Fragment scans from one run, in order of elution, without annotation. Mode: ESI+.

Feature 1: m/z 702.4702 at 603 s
87.0455 21
117.0915 29
179.1193 20
305.1553 18
343.2085 17
361.2221 24
388.2445 24
391.2308 17
405.2460 25
417.2572 19
417.7732 17
419.2593 18
421.2297 19
424.2824 18
433.2730 23
435.2535 25
439.2796 20
439.7872 20
467.2990 26
473.3151 18
482.3177 25
491.3125 18
505.3303 20
546.3585 20
554.8575 17
562.3767 19
563.3826 23
565.3469 19
579.3624 22
591.3916 19
606.3825 20
637.4180 22
653.7725 18
663.4526 17
699.4681 23
702.4700 999

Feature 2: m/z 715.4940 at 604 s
117.0906 593
144.0769 559
175.1298 999
177.1141 598
186.1255 576
233.1758 633
331.2078 912
338.1941 698
359.7326 515
389.2490 515
395.2541 619
396.2413 929
421.2395 846
425.2621 794
432.2731 654
438.2828 711
447.2899 611
454.2834 707
467.3157 515
490.3058 781
496.3314 541
497.8186 541
505.3357 990
512.3224 515
519.3323 572
541.3441 515
563.3698 663
570.3704 711
621.4196 654
668.4163 589
671.6833 763
686.4605 637
712.1461 550
712.4543 942
713.1489 606

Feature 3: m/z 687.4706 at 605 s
89.0607 35
117.0896 47
147.1027 23
175.1358 39
357.2307 25
358.2293 26
366.2345 28
366.7506 23
388.2495 26
389.2593 32
395.2545 31
402.2594 29
405.2473 30
439.7808 26
446.2734 26
452.2906 24
460.2952 30
477.3012 44
491.3200 32
493.2951 23
497.3172 23
505.3458 38
563.3729 22
579.3743 26
638.7614 32
638.7923 25
638.8055 35
639.1082 32
640.1089 23
651.4380 35
655.6606 24
656.9449 24
682.4392 24
685.4783 36
687.4700 999

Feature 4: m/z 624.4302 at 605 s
117.0934 26
186.1232 24
289.9491 24
290.9297 30
329.9653 20
331.9596 30
351.9638 24
375.2408 28
393.9766 36
409.2675 23
413.9843 27
415.9748 25
433.2800 30
455.9953 52
476.0008 59
477.9976 70
478.9961 24
520.0132 22
540.0143 140
541.0126 36
558.0248 40
563.3795 22
622.0364 999
624.4300 334

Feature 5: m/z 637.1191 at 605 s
117.0934 451
263.1875 390
284.8229 401
337.7111 448
361.2336 659
389.2536 505
395.2576 520
402.2682 413
409.2732 448
409.7754 420
424.2777 444
433.2929 478
438.2853 501
447.3011 652
453.3035 567
477.3025 494
482.3200 999
487.3297 397
505.3456 659
511.3390 444
535.3686 656
563.3839 667
599.4009 393
621.4297 401
634.1949 559
634.4177 440
634.9305 505
635.1638 505
635.4283 729

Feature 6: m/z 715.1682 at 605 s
89.0626 377
97.0661 537
117.0929 777
133.0866 326
157.1041 342
157.1236 374
175.1352 507
186.1297 574
215.1454 355
305.1615 417
313.2085 369
338.7019 350
363.2014 331
367.2278 617
371.2462 374
374.2333 334
389.2562 708
396.2536 382
396.7446 377
421.2513 385
425.2687 497
447.2998 534
454.2930 417
454.7954 361
467.8169 358
483.3075 350
490.3040 363
505.3391 513
541.8523 329
621.4223 494
653.4158 382
679.4634 435
711.4612 435
711.8181 523
712.1373 999
712.4840 382

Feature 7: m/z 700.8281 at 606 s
117.0962 554
151.0845 488
175.1360 500
186.1267 418
233.1737 466
313.2035 436
337.2119 400
351.2286 481
380.2544 551
389.2553 596
402.7599 466
409.2670 777
410.2601 523
432.7764 999
435.2679 497
438.2752 448
447.2984 563
461.2912 488
468.3077 457
490.3177 614
496.3323 497
505.3435 463
518.3391 412
519.3419 530
548.8661 460
549.3570 436
563.3857 472
607.4156 641
621.4238 559
653.7796 415
697.4831 665

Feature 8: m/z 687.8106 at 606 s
87.0457 14
115.0757 19
117.0934 15
118.0982 13
175.1442 16
319.1777 14
334.1975 16
361.2183 13
366.2344 14
375.2432 13
380.2509 12
381.2375 20
389.2598 23
391.2427 14
408.2607 12
453.2987 12
459.2881 12
463.2967 13
475.3124 12
482.3191 12
505.3412 15
506.3396 12
521.3440 12
549.3796 12
556.3862 21
563.3834 14
593.4007 14
607.4175 13
623.4088 12
665.4557 13
679.4681 17
682.4598 12
685.4684 13
687.8085 999

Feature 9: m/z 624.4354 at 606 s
274.9406 21
287.9526 23
290.9322 28
331.9612 32
351.9644 23
353.9643 23
393.9792 35
395.9745 25
413.9820 31
415.9839 31
431.2871 20
455.9979 34
476.0020 58
477.9991 67
489.3264 23
505.3466 30
540.0156 118
541.0188 39
558.0295 77
563.3879 20
607.4129 22
622.0422 999
624.4344 529

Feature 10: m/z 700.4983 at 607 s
117.0948 542
186.1276 656
287.1685 721
319.1805 474
336.2177 498
352.2229 666
374.2394 594
374.7356 453
377.2191 934
389.2557 762
391.2373 494
431.2789 570
432.2781 522
447.2984 683
460.3200 566
461.2988 519
467.3186 563
491.3235 679
505.3449 539
525.3630 625
563.3893 611
577.3841 598
609.3982 800
667.4413 477
679.4766 553
696.8147 999
697.1363 707
697.4770 937
697.8047 934
698.1519 649

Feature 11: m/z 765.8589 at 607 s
115.0755 32
133.0880 23
144.0804 25
214.1257 24
255.0679 29
317.2003 26
345.2104 38
351.1949 25
359.2224 28
361.2351 28
407.2398 28
410.2703 28
432.7820 23
446.2906 40
461.8014 23
475.2998 33
483.3126 25
505.3376 27
533.3475 26
548.3651 25
549.3737 42
562.3710 30
579.3869 24
687.8038 34
702.1568 31
709.4905 30
717.1540 37
717.4894 67
717.8195 39
725.4753 37
730.2414 23
755.5031 33
765.8586 999

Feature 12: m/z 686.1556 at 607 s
108.0902 469
117.0937 999
175.1371 586
233.1772 755
255.1613 489
333.1935 593
391.2393 679
393.2610 582
395.2581 482
409.2708 617
424.2777 527
438.3002 661
439.2855 561
439.7823 493
447.2994 944
468.8027 730
497.8288 462
504.3382 500
525.3583 465
526.8501 534
563.3766 510
565.3784 599
623.4061 523
638.7758 634
651.4400 596
679.4670 696
681.4554 568
682.7888 761

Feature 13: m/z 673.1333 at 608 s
99.0828 24
108.0865 45
115.0776 35
117.0939 42
186.1289 27
233.1784 27
345.2143 20
373.2358 31
389.2658 26
417.2810 27
431.2824 21
438.3058 33
449.2721 26
473.1778 25
491.3282 23
495.3369 22
505.3477 26
521.3393 21
593.3967 21
619.4246 23
621.4347 22
624.0861 23
624.4241 26
671.4396 50
673.1320 999

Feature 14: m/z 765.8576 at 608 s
99.0822 39
118.1433 55
239.1574 25
255.0641 39
319.1749 27
345.2143 33
352.2119 42
381.2437 34
416.2668 32
417.7729 29
440.2765 27
440.5202 27
477.2981 35
483.3070 28
489.3352 25
497.8311 27
534.3674 30
565.3723 29
584.3969 31
622.4394 25
643.9330 25
656.9453 29
687.8000 54
697.4560 30
702.8132 30
712.1648 29
716.8076 28
717.4929 58
751.5007 28
763.1535 25
765.8585 999

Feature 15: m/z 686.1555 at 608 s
117.0926 903
215.1561 536
233.1819 551
235.1629 533
313.1978 716
331.2195 620
333.1961 918
351.2271 727
359.2286 588
371.2436 591
381.2366 742
389.2559 654
402.2672 599
410.2638 646
417.2757 543
419.2717 514
429.2900 540
439.2865 599
439.7850 573
447.3022 569
449.2802 543
489.8266 525
497.3260 999
497.8222 646
505.3409 658
518.3551 591
526.3511 687
563.3847 771
564.3870 551
637.4337 705
638.7682 536
679.4685 573
681.4504 643
682.4607 654
683.4600 646

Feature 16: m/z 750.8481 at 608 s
87.0474 37
89.0594 40
117.0928 36
151.0888 37
175.1399 29
177.1193 45
194.1244 38
366.2372 34
377.2163 29
391.2303 40
417.2693 44
460.3022 33
468.3108 35
490.3181 31
504.3368 36
526.3560 35
526.8503 39
546.8897 37
565.3671 37
584.8942 34
599.9058 32
623.4111 38
688.4860 37
695.4733 38
697.1407 32
697.4871 60
702.1441 35
702.4192 30
702.4764 58
702.8265 39
703.1561 33
703.4993 47
704.1572 35
707.9630 44
708.4723 44
750.8470 999

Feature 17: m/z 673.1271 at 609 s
117.0924 12
191.1296 12
233.1763 12
337.2096 12
366.7419 12
371.2414 12
380.2537 13
388.2462 16
389.2526 18
405.2503 12
424.2802 18
433.2807 12
446.2931 17
447.2949 13
463.2876 19
475.3121 14
482.8184 21
504.3326 23
505.3344 19
521.3339 12
532.3648 13
533.3494 15
564.3837 12
579.3752 12
624.4210 19
637.4199 17
670.4576 11
673.1266 999

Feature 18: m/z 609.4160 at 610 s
108.0874 30
273.1676 22
313.1991 41
322.1052 25
322.1980 31
331.2175 38
351.2283 28
352.2264 24
387.2401 30
389.2553 51
409.2695 28
409.7707 24
419.2373 23
438.2911 46
446.7803 25
447.2968 74
448.2982 24
467.8177 31
487.3245 23
494.3171 31
505.3427 32
533.3527 23
561.4010 23
562.3800 31
563.3867 57
609.4159 999

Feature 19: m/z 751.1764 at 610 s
99.0814 25
117.0916 32
133.0887 28
205.1481 21
347.2057 20
363.2010 21
366.2297 31
371.2391 23
387.2438 23
388.7446 26
405.2563 23
417.2705 22
419.2729 20
425.2627 24
431.2777 24
446.2824 19
460.2955 35
461.2966 28
467.8133 20
475.3004 19
475.8047 28
490.3189 24
503.3192 22
504.3378 25
511.8174 28
540.3440 27
541.3462 21
554.3688 22
555.3639 20
563.3861 23
623.4193 22
702.1397 44
702.8121 35
703.8060 24
710.4905 21
751.1766 999

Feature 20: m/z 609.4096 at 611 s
107.9636 18
117.0891 18
313.2021 16
322.2024 15
331.2062 18
342.2154 17
351.2152 24
373.2310 16
380.2472 28
389.2508 50
410.2627 19
429.2770 15
438.2882 24
447.2917 32
467.3057 25
503.3199 15
505.3353 34
506.3342 16
554.3749 15
563.3738 29
604.6639 15
609.4102 999

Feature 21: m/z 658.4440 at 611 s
99.0817 33
117.0922 33
158.9621 28
175.1351 41
186.1248 31
331.2010 29
333.2195 24
337.7129 28
361.2159 55
366.2237 34
371.2385 33
389.2516 43
395.2517 55
395.7486 34
419.2628 35
424.2668 29
428.2797 26
447.2970 48
448.3000 27
477.3039 25
482.3118 29
482.8161 24
496.3172 34
505.3298 33
506.3286 26
511.8291 27
607.3922 26
637.1468 25
640.6038 28
658.4407 999

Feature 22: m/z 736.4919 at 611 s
115.0751 29
133.0889 24
217.1272 16
333.1859 17
347.2043 23
363.1974 26
381.2310 16
391.2263 20
395.2538 28
405.2425 20
418.2148 17
432.2688 26
439.7806 23
461.2853 21
463.2921 18
473.1527 18
482.3119 25
504.3265 33
519.2991 16
533.8492 20
535.3309 20
565.3461 21
581.3508 19
605.3876 20
640.9309 17
687.7975 41
688.1352 35
695.4502 18
724.5097 19
736.4893 999

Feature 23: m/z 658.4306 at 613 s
99.0779 24
117.0889 29
176.1326 12
313.1890 16
331.1991 24
351.2178 15
361.2104 14
389.2436 39
408.2469 12
419.2473 32
424.2623 13
431.2710 15
438.2799 23
447.2834 21
453.2809 16
467.8028 13
477.2835 19
482.3044 16
489.2955 13
535.3240 14
540.3411 15
563.3678 15
621.4045 18
651.4139 19
658.4304 999

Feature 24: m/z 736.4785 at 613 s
117.0874 15
133.0853 22
177.1087 15
215.1574 15
233.1720 21
255.1467 15
313.1899 13
333.1779 14
345.6924 16
371.2322 16
374.2249 19
375.2278 14
380.2428 16
388.2349 14
391.2219 15
395.2472 14
403.2414 14
409.7520 14
417.2548 18
425.2518 14
439.2674 15
447.2794 16
454.2765 19
484.2987 15
491.2996 19
494.2937 17
511.3279 20
541.3390 15
551.3332 14
687.4470 15
688.1268 16
688.4628 16
697.1985 17
697.4473 25
727.8245 13
736.4781 999

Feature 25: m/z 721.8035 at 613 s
99.0768 34
117.0921 30
263.1772 25
337.1925 24
347.1960 22
359.2148 30
361.2094 26
371.2284 22
381.2314 29
405.2337 29
415.2496 23
417.2480 23
419.2564 36
431.7672 27
438.2669 25
439.2607 29
446.2817 51
463.2851 26
475.2971 22
497.7974 29
504.3011 26
533.3279 34
591.3745 28
658.7754 31
672.7580 41
673.1017 39
673.4366 43
685.9313 42
695.4362 26
702.4434 22
719.1183 30
719.7061 24
720.0837 24
721.8036 999

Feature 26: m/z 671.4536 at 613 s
157.1200 471
175.1297 528
321.1901 450
342.2158 414
350.2081 482
351.7173 439
359.2096 471
371.2268 439
388.2317 847
389.2437 854
402.2477 567
405.2309 677
409.7615 471
417.2537 833
431.7672 545
446.2748 999
447.2809 475
468.3082 578
505.3276 623
521.3127 719
556.3465 478
562.3478 829
563.3705 755
579.3544 698
594.3741 432
621.4061 638
624.4149 542
637.4041 489
668.0969 432

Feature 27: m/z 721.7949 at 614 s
165.0911 16
175.1273 15
177.1105 15
371.2321 12
388.2264 23
389.2385 17
417.2440 19
431.7710 15
432.2548 12
447.2836 15
461.2746 19
461.7745 22
467.2908 17
468.2831 22
475.2980 22
475.7885 14
477.2907 14
497.3036 13
504.3062 16
507.2986 14
526.3185 13
540.3356 13
547.8257 17
549.3436 14
562.3595 12
635.8992 12
637.3891 13
651.4089 12
673.1034 24
673.4362 12
673.7692 15
677.9285 12
714.2407 16
721.7949 999

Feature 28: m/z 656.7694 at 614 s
117.0877 684
157.1170 672
186.1160 571
201.1218 431
303.1698 504
313.1927 697
361.2086 437
380.2268 431
389.2384 730
395.2385 791
409.2537 443
419.2464 446
424.7604 498
433.2593 394
438.2733 535
447.2774 767
448.2802 409
453.2781 822
467.2919 657
477.2910 608
491.2967 406
505.3217 999
535.3250 944
593.3670 416
608.3820 397
609.7253 434
621.3987 498

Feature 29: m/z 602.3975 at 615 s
115.0740 186
117.0875 441
186.1128 311
206.1325 186
233.1721 214
284.8016 178
331.2017 191
331.2360 176
351.2159 285
371.2269 331
380.2339 354
380.7344 341
389.2365 999
400.7453 285
408.2576 212
409.2559 469
409.7532 189
410.2604 214
434.4312 186
438.2770 385
438.7773 589
447.2788 787
448.2729 489
458.2846 189
466.2974 352
467.2924 382
467.7961 364
496.3109 293
496.8114 181
504.3017 240
505.3175 296
525.3259 252
532.3159 206
564.3591 237
574.3599 245
574.8854 186

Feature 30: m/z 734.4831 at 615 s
99.0771 504
117.0899 741
351.2205 437
363.1900 471
389.2378 393
403.2389 494
409.2445 938
425.7477 423
438.7674 383
447.2767 870
454.2676 474
467.2960 430
483.2898 539
483.7896 433
496.3154 400
497.8204 383
505.3167 383
512.3054 999
541.3188 494
541.8323 390
577.3651 433
599.3558 430
674.1398 444
697.1834 450
707.1205 406
711.4359 471
728.9752 420
730.7974 613
731.1177 850
731.4517 596
731.8006 423
732.1286 478

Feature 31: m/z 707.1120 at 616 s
117.0877 27
157.1102 21
177.1033 19
381.2220 23
388.7227 19
389.2318 18
395.7433 18
409.7512 18
419.2466 26
424.2554 22
431.2710 21
446.2589 21
453.2719 40
467.2883 20
482.2769 21
497.3044 18
535.3158 19
540.3331 21
547.3671 19
549.3362 32
563.3493 22
658.0617 47
658.4079 18
658.7549 20
659.0709 28
659.1029 22
667.4087 20
674.9181 22
676.8297 18
704.4409 24
707.1102 999

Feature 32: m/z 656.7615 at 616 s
115.0706 464
117.0864 389
177.1059 395
205.1362 392
233.1640 364
329.1800 358
331.1923 501
351.2031 445
361.2083 405
389.2320 392
409.2465 361
419.2473 507
424.2659 380
424.7558 392
433.2561 806
438.2664 495
438.7781 373
447.2713 999
477.2780 625
505.3137 392
540.3312 389
562.3403 373
576.3481 401
593.3635 722
621.3827 498
651.3985 458
653.9094 392
654.1577 433

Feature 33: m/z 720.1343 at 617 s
117.0861 999
133.0784 418
157.1139 398
316.1823 375
329.1800 441
351.2090 352
374.2144 464
375.2188 501
381.2252 386
389.2324 452
402.7371 407
409.2495 761
410.2374 352
432.2519 455
447.2761 681
461.7738 452
468.2724 346
491.2979 495
496.3121 384
497.2892 386
505.3110 512
563.3492 395
621.3915 553
667.3964 507
673.7632 381
674.9088 409
675.4237 407
717.1237 427
718.3967 372

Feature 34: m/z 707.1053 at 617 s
87.0409 18
99.0773 17
115.0673 16
117.0860 17
157.0944 15
175.1222 24
197.1040 17
233.1596 19
266.1660 16
351.2118 17
371.2201 23
381.2113 18
389.2267 17
409.2441 16
410.2334 18
429.2613 17
431.2475 15
446.2616 20
447.2667 22
449.2466 18
460.2683 20
463.2598 22
491.2870 21
533.3157 15
658.4025 38
679.4272 15
681.4103 19
707.1040 999

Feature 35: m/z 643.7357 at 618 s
175.1256 19
219.1452 15
233.1621 14
313.1850 21
373.2141 17
375.2147 16
380.2242 23
389.2293 33
402.2399 15
431.2562 20
438.2586 14
438.7565 20
447.2679 21
460.2704 16
467.2807 24
491.2937 21
492.2966 17
503.2851 16
505.3062 21
563.3498 17
607.3692 28
621.3949 19
640.8680 20
641.8697 19
643.7350 999

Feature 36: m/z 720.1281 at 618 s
99.0754 562
117.0903 556
133.0819 617
233.1606 696
255.1409 476
331.1886 458
345.1847 562
351.7130 472
380.2285 487
389.2330 512
403.2223 523
409.2525 541
439.7562 559
447.2655 999
461.2729 480
467.2875 570
493.2682 523
495.2897 577
505.3031 580
519.3087 613
548.3253 580
563.3445 469
577.8571 544
679.4229 627
716.4313 999
716.7772 711
717.1027 483
717.4201 620

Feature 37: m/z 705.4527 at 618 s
89.0553 750
117.0851 764
175.1240 487
244.1565 515
330.1946 571
344.2028 473
359.2028 501
388.2210 582
389.2302 946
405.2250 543
433.2517 743
438.2580 543
439.2528 599
447.2668 999
468.2719 946
497.2921 512
505.3125 554
526.3091 719
526.8057 614
621.3817 564
624.3707 484
664.1648 512
679.4229 652
681.4086 627
695.4149 662

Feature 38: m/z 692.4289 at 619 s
108.0785 21
115.0714 17
117.0842 30
175.1214 28
186.1120 19
190.8922 57
233.1596 18
330.1836 20
359.2046 16
373.2207 16
388.2205 18
389.2270 34
417.2421 18
418.2499 16
419.2333 15
431.2561 21
447.2617 20
460.2826 30
467.7887 19
477.2726 16
482.2831 20
491.2958 15
496.3058 19
533.3181 23
547.3326 17
579.3380 18
643.7302 35
644.0662 23
647.1223 15
675.1469 18
677.4025 16
688.7686 16
692.4285 999

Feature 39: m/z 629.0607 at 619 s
108.0807 73
175.1250 49
233.1637 34
234.1634 31
313.1870 53
331.1893 46
342.1989 43
371.2217 30
380.2202 36
389.2266 66
425.1037 31
429.2638 32
438.2577 52
445.2517 32
447.2626 120
467.2876 40
487.3045 26
496.3044 42
503.2930 27
503.3508 25
505.3040 38
506.3130 34
549.3156 33
561.3243 29
564.3431 29
621.3878 45
627.3689 39
629.0576 999

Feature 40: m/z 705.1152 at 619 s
115.0687 528
117.0861 453
186.1101 446
233.1627 468
333.1701 540
381.2149 665
391.2144 999
409.2471 780
417.2426 493
439.2577 468
446.2509 609
447.2677 634
449.2451 459
475.2816 431
496.2943 425
496.8006 602
497.3010 887
504.2943 428
505.3087 737
621.3834 727
658.4006 490
664.1640 590
679.4243 493
686.1573 434
701.4358 568
701.7635 634
702.0925 840

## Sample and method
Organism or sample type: Mus musculus
Acquired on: maXis
Sample: method: C18 reverse phase, positive ESI LC-MS/MS; material: feces; treatment: 2FL in drinking water; treatment stage: Treatment; time: day of treatment: d3
